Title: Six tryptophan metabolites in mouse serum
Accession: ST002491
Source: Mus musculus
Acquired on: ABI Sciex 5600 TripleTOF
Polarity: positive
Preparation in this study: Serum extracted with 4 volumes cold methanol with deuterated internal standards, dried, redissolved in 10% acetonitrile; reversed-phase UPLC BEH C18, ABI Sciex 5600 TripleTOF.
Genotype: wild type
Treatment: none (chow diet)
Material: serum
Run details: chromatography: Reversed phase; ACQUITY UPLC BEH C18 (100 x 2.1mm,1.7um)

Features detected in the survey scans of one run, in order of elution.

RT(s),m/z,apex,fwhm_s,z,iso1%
756,399.2386,3.4e4,16,-,-
756,462.3064,6.8e3,16,1,31
756,339.1787,3.2e3,16,-,-
756,229.1429,3.1e3,10,-,-
762,370.2956,9.4e3,10,1,23
762,394.2956,4.5e3,13,1,25
762,524.2771,2.6e3,10,-,-
764,584.3345,2.3e4,10,1,35
764,311.1835,7.5e3,10,-,-
764,606.3165,7.2e3,10,1,31
764,241.1794,4.8e3,10,-,-
764,500.2764,2.7e3,13,-,-
767,339.2145,1.8e4,13,-,-
767,560.3344,1.4e4,10,1,32
767,582.3169,4.9e3,8,1,38
772,453.2459,7.1e4,8,-,-
772,378.2407,1.8e4,10,1,22
772,413.2532,1.4e4,13,-,-
774,299.2221,7.5e3,10,-,-
782,437.1940,6.1e4,8,1,31
782,415.2119,6.1e4,8,1,31
782,433.2432,2.2e3,18,-,-
782,425.2531,2.2e3,13,1,21
785,337.2355,5.8e3,13,-,-
785,461.2735,5.7e3,8,-,-
787,445.2800,2.0e5,8,-,-
787,427.2693,5.1e4,10,-,-
787,934.5234,3.4e3,13,-,-
793,369.3516,6.3e3,80,1,28
793,492.3083,4.7e3,8,1,30
795,807.5724,2.1e5,47,-,-
795,828.5504,3.0e4,54,1,50
795,313.2370,4.7e3,8,-,-
800,783.5727,1.9e5,36,-,-
803,381.2594,2.9e4,16,-,-
803,357.2793,1.2e4,8,1,23
803,809.5784,6.7e3,41,1,24
806,468.3090,1.8e5,8,-,-
806,792.5560,3.3e3,31,-,-
806,445.3676,2.4e3,57,-,-
806,890.7644,2.3e3,49,-,-
808,542.3236,8.3e5,10,1,29
808,564.3064,5.8e4,10,-,-
808,500.2773,2.5e4,8,1,27
808,753.4956,2.3e3,21,-,-
811,518.3238,1.5e5,10,1,33
811,566.3224,1.1e4,10,-,-
811,538.4229,5.5e3,13,1,31
811,431.3838,4.1e3,21,-,-
811,791.5624,3.4e3,21,-,-
811,480.3065,3.2e3,21,-,-
811,547.3629,2.7e3,18,-,-
813,806.5692,3.0e5,49,-,-
813,832.5838,2.8e4,44,1,52
813,804.5506,2.4e4,44,1,53
813,540.3064,1.9e4,10,-,-
813,408.3085,8.2e3,10,1,28
813,228.1957,7.8e3,13,-,-
813,506.3265,6.1e3,21,-,-
813,244.1908,4.2e3,16,-,-
813,226.1795,3.5e3,13,-,-
813,478.3285,3.2e3,54,-,-
813,706.5377,2.6e3,41,-,-
813,822.5352,2.2e3,18,2,53
816,808.5752,3.6e4,47,-,-
819,494.3238,5.0e5,8,1,24
819,782.5692,2.6e5,36,-,-
819,516.3058,4.5e4,8,-,-
819,756.5530,3.0e4,39,1,51
819,678.4683,6.1e3,16,1,44
819,621.4160,2.4e3,10,-,-
821,781.5555,3.6e3,31,-,-
821,855.5681,3.3e3,41,1,83
821,636.3853,2.6e3,13,-,-
824,521.3429,3.8e5,8,-,-
824,567.3236,8.6e3,21,-,-
824,899.5853,2.2e3,23,-,-
826,548.2738,1.1e4,13,-,-
826,528.3005,1.0e4,16,-,-
826,429.3751,8.8e3,16,-,-
826,811.5351,4.3e3,23,-,-
826,704.4169,3.2e3,13,-,-
826,419.7487,3.2e3,41,-,-
826,691.9203,2.3e3,16,-,-
829,568.3392,1.9e6,8,1,49
829,526.2926,1.7e5,10,-,-
829,590.3217,9.2e4,8,1,38
829,482.3236,5.9e4,10,-,-
829,639.3496,7.5e3,10,-,-
829,640.4107,5.3e3,10,-,-
831,544.3394,2.0e6,10,1,31
831,502.2926,1.2e5,10,1,30
831,566.3213,7.4e4,10,-,-
831,613.8751,8.4e3,16,-,-
831,650.4025,3.3e3,21,-,-
831,560.7991,2.9e3,16,-,-
834,520.3390,2.9e6,10,1,40
834,478.2928,2.2e4,10,1,37
834,588.3735,1.3e4,10,-,-
834,526.9565,1.2e4,13,-,-
834,502.3280,1.0e4,21,-,-
834,589.4392,8.1e3,10,-,-
834,808.9680,6.5e3,21,-,-
834,534.3605,2.2e3,21,-,-
837,542.3215,8.8e4,10,1,26
837,548.2975,1.4e4,8,-,-
837,288.6342,8.4e3,10,2,37
837,279.6465,3.4e3,18,-,-
839,371.2631,2.5e3,26,-,-
839,594.3764,2.3e3,28,-,-
842,570.3556,2.6e5,8,1,35
842,343.2861,2.6e4,26,-,-
842,528.3080,1.6e4,10,-,-
842,834.5854,5.9e3,18,-,-
842,530.3201,5.3e3,10,-,-
842,790.5471,4.9e3,23,-,-
842,865.5292,3.4e3,21,-,-
844,508.3405,3.1e4,13,1,29
847,496.3394,1.6e6,8,1,27
847,518.3218,1.4e5,10,1,27
847,834.5952,4.1e3,13,-,-
847,869.5786,3.0e3,16,-,-
847,703.4501,2.4e3,8,-,-
847,734.4985,2.3e3,10,-,-
847,913.6078,2.3e3,18,-,-
850,806.5690,1.8e5,23,1,51
850,756.5539,3.1e4,23,1,44
850,832.5831,2.5e4,23,-,-
850,764.5225,2.0e4,26,1,50
850,395.2199,1.2e4,16,1,31
850,802.5382,6.2e3,10,-,-
850,676.4197,5.3e3,10,-,-
850,854.5667,4.5e3,23,-,-
850,794.5658,3.6e3,10,-,-
850,389.2677,3.4e3,28,-,-
850,257.2468,3.2e3,13,-,-
850,354.1918,3.2e3,10,-,-
850,814.7984,2.8e3,13,-,-
850,658.4467,2.8e3,16,-,-
850,502.4974,2.8e3,23,-,-
850,768.4620,2.7e3,31,-,-
850,699.9671,2.5e3,13,-,-
850,711.2689,2.4e3,16,-,-
850,586.2265,2.4e3,16,-,-
850,677.9508,2.3e3,18,2,108
852,782.5695,5.4e5,21,1,47
852,703.5743,2.3e5,23,1,40
852,303.2324,1.7e5,8,-,-
852,804.5509,6.4e4,21,1,47
852,780.5525,2.9e4,18,1,61
852,725.5561,2.3e4,13,1,48
852,828.5503,2.2e4,21,-,-
852,732.5530,1.7e4,28,1,51
852,758.5669,1.5e4,28,1,54
852,830.5628,1.1e4,28,1,42
852,770.5666,5.3e3,18,-,-
852,778.5343,5.3e3,18,1,79
852,792.5526,4.3e3,18,-,-
852,768.5551,3.5e3,21,-,-
852,755.5388,3.5e3,13,-,-
852,846.5510,3.1e3,21,-,-
852,616.0142,3.0e3,16,-,-
852,655.9394,2.5e3,16,2,89
852,658.4181,2.2e3,10,-,-
855,546.3554,9.8e5,8,1,35
855,568.3373,9.9e4,8,-,-
855,504.3093,1.4e4,8,-,-
857,515.3133,4.1e3,21,-,-
857,668.4168,2.8e3,28,-,-
857,857.5913,2.7e3,21,-,-
857,503.5045,2.6e3,18,-,-
860,496.3392,3.1e6,10,1,30
860,991.6720,2.8e6,8,1,56
860,454.2932,2.5e4,18,-,-
860,494.7672,1.5e4,13,-,-
860,478.3282,9.1e3,31,1,38
860,502.8060,8.8e3,13,-,-
860,525.2997,7.8e3,21,-,-
860,562.8353,7.4e3,21,-,-
860,563.8988,5.3e3,21,-,-
863,518.3218,8.5e4,13,1,29
863,297.1471,3.0e3,13,-,-
865,706.5795,5.4e3,28,-,-
865,791.5404,4.1e3,41,-,-
865,589.9009,3.4e3,13,-,-
868,343.2861,3.7e4,13,2,44
868,828.5484,9.2e3,13,-,-
868,726.5603,6.0e3,13,-,-
868,684.9614,4.5e3,10,-,-
868,400.7638,3.6e3,10,2,43
868,352.2928,3.3e3,26,2,53
868,567.8905,3.2e3,13,-,-
868,711.2716,2.7e3,16,-,-
868,371.2628,2.5e3,10,-,-
870,703.5744,1.7e5,31,-,-
870,546.3538,3.2e4,16,1,20
870,771.0344,3.4e3,31,-,-
870,521.3466,2.9e3,28,-,-
870,782.3450,2.9e3,52,-,-
870,419.7509,2.7e3,44,-,-
